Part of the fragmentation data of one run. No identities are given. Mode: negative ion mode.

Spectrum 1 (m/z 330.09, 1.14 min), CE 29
+ (≤ 4 %) | 126.78; 151.86; 156.87; 158.94; 165.78; 167.73; 195.84; 197.87; 210.03; 227.08; 242.01; 256.04; 286.04
++ (4–15 %) | 226.06; 271.04
++++ (> 50 %) | 270.06

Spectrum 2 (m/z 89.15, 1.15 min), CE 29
++++ (> 50 %) | 58.89

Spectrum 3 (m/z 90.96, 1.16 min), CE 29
+++ (15–50 %) | 90.36
++++ (> 50 %) | 90.97

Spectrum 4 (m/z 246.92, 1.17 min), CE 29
+++ (15–50 %) | 160.97
++++ (> 50 %) | 203.03

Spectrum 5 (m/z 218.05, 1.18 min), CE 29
++++ (> 50 %) | 120.68

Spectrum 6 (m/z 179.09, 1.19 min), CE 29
+ (≤ 4 %) | 70.69; 71.70; 86.66; 100.89; 112.80; 116.82; 125.01; 132.92
++ (4–15 %) | 88.88; 92.93; 106.65; 130.80; 134.32; 135.99; 148.85
+++ (15–50 %) | 118.93; 134.95; 142.89; 160.85
++++ (> 50 %) | 163.04

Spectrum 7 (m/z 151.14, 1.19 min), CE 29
+ (≤ 4 %) | 107.87; 118.90; 122.87; 130.79
++ (4–15 %) | 100.00; 106.89; 121.80; 132.25; 133.93
++++ (> 50 %) | 132.86; 150.86

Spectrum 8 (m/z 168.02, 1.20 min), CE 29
+ (≤ 4 %) | 100.88; 115.91; 116.82; 122.98; 124.91; 139.09; 139.96; 150.76
++ (4–15 %) | 148.98
++++ (> 50 %) | 123.97; 147.89

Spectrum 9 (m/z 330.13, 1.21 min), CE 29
+ (≤ 4 %) | 126.81; 137.72; 151.81; 159.02; 165.69; 167.88; 195.85; 198.00; 210.01; 242.06; 256.11; 286.18
++ (4–15 %) | 156.94; 226.10; 271.03
++++ (> 50 %) | 270.05

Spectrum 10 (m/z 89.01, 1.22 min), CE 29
+++ (15–50 %) | 87.88
++++ (> 50 %) | 88.81

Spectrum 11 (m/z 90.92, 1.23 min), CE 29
+ (≤ 4 %) | 58.95; 70.98; 71.88
++++ (> 50 %) | 90.71

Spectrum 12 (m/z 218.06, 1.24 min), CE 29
++++ (> 50 %) | 120.81

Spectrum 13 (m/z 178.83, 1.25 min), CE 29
+ (≤ 4 %) | 100.83; 106.05; 106.81; 142.36; 148.93; 149.85; 158.98
++ (4–15 %) | 86.86; 92.84; 112.92; 130.99; 135.99
+++ (15–50 %) | 88.83; 118.95; 142.97; 160.70
++++ (> 50 %) | 134.67; 162.80

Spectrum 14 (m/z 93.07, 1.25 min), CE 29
+ (≤ 4 %) | 73.03
++++ (> 50 %) | 92.78

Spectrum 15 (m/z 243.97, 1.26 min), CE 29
+ (≤ 4 %) | 79.80; 96.71; 108.83; 110.92; 138.96; 153.00; 162.88; 182.96; 185.06; 198.98; 200.10
++ (4–15 %) | 80.60; 110.00; 111.85; 118.92; 159.01; 161.85; 164.81; 171.99; 182.01; 184.05; 197.95
+++ (15–50 %) | 95.66; 226.97
++++ (> 50 %) | 117.90; 163.91; 225.96

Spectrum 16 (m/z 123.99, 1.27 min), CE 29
+ (≤ 4 %) | 59.76; 92.75; 105.99
++ (4–15 %) | 91.75; 103.85; 104.82
+++ (15–50 %) | 79.19; 123.77
++++ (> 50 %) | 61.70; 79.81

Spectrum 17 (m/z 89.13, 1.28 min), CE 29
+++ (15–50 %) | 87.91
++++ (> 50 %) | 88.91

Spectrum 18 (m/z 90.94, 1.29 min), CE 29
+ (≤ 4 %) | 72.91
++++ (> 50 %) | 90.68

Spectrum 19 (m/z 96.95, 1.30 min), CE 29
+ (≤ 4 %) | 52.72
++++ (> 50 %) | 96.75

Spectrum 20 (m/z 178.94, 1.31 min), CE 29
+ (≤ 4 %) | 70.74; 100.74; 106.57; 116.87; 124.77; 133.10; 136.06; 140.66; 150.97; 158.77; 178.99
++ (4–15 %) | 86.69; 112.73; 130.86; 148.78; 162.95
+++ (15–50 %) | 88.73; 118.89; 142.78; 160.91
++++ (> 50 %) | 134.82

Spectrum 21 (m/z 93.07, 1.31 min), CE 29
+ (≤ 4 %) | 90.86
++++ (> 50 %) | 92.74

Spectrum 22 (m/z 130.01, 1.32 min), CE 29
+ (≤ 4 %) | 84.87; 111.00
++++ (> 50 %) | 129.90

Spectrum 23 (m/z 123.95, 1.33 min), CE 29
+ (≤ 4 %) | 59.74; 63.81; 74.44; 80.70; 92.88; 97.04; 106.10
++ (4–15 %) | 78.63; 91.71; 104.14; 104.83
+++ (15–50 %) | 123.81
++++ (> 50 %) | 61.70; 79.56

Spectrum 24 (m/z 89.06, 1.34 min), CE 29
+ (≤ 4 %) | 61.01; 70.90; 74.72
++++ (> 50 %) | 88.77

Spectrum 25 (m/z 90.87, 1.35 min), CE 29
+ (≤ 4 %) | 58.99; 61.95; 76.97; 89.05
++++ (> 50 %) | 90.80

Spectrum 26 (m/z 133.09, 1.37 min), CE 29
+ (≤ 4 %) | 114.91
++++ (> 50 %) | 132.91

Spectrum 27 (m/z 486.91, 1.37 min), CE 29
+ (≤ 4 %) | 200.01
++++ (> 50 %) | 242.97

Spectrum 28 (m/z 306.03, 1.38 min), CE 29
+ (≤ 4 %) | 134.20; 145.85; 150.91; 208.86; 291.02
++ (4–15 %) | 98.75; 113.98; 153.11; 190.87; 220.76; 225.31; 234.82; 242.83; 258.96; 260.08; 262.01; 262.74; 274.24; 283.21; 285.28
+++ (15–50 %) | 189.92; 261.12; 275.66; 281.02; 288.08
++++ (> 50 %) | 133.06; 287.26; 306.02

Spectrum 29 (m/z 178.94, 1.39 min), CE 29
+ (≤ 4 %) | 86.81; 100.78; 106.46; 112.86; 130.96; 178.97
++ (4–15 %) | 88.81; 118.81; 142.82; 148.92
+++ (15–50 %) | 134.71; 160.92
++++ (> 50 %) | 133.03

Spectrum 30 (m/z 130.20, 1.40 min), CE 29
+ (≤ 4 %) | 128.86
++++ (> 50 %) | 129.86

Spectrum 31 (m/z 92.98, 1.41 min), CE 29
++ (4–15 %) | 91.85
++++ (> 50 %) | 92.78

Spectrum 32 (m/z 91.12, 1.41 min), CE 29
+ (≤ 4 %) | 74.91
++++ (> 50 %) | 90.74

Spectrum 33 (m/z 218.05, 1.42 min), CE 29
+ (≤ 4 %) | 173.07
++ (4–15 %) | 145.94
++++ (> 50 %) | 87.79

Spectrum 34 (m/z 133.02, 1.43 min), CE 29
+ (≤ 4 %) | 131.83
++++ (> 50 %) | 132.86

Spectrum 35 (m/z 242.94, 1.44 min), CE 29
+ (≤ 4 %) | 110.85; 163.99; 171.96; 199.14
++ (4–15 %) | 96.82; 200.03
++++ (> 50 %) | 162.84; 170.93

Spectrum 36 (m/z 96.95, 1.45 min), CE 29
+ (≤ 4 %) | 52.75
++++ (> 50 %) | 96.78

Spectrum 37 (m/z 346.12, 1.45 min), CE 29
++ (4–15 %) | 212.01
++++ (> 50 %) | 210.88

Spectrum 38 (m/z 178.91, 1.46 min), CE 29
+ (≤ 4 %) | 100.76; 116.87; 127.92; 136.00; 151.98; 162.03; 162.99
++ (4–15 %) | 86.77; 106.51; 112.89; 118.83; 130.87; 134.19; 148.91; 158.91; 179.25
+++ (15–50 %) | 88.77; 142.94
++++ (> 50 %) | 132.99; 134.87; 161.00

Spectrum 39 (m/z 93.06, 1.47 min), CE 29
+ (≤ 4 %) | 61.92; 89.96
++++ (> 50 %) | 92.77

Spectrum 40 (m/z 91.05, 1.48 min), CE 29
+ (≤ 4 %) | 71.99
++++ (> 50 %) | 90.79

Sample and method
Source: Nicotiana tabacum
Preparation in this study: Lyophilized leaf (6 mg) extracted in methanol with recovery standards on a MicroLab STAR system; split for LC and GC. LC-MS on Thermo LTQ in positive and negative ion modes.
This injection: method: LC-MS negative ion mode, Thermo LTQ; material: leaf; strain: White Burley
Data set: M-CMV infected Nicotiana tabacum
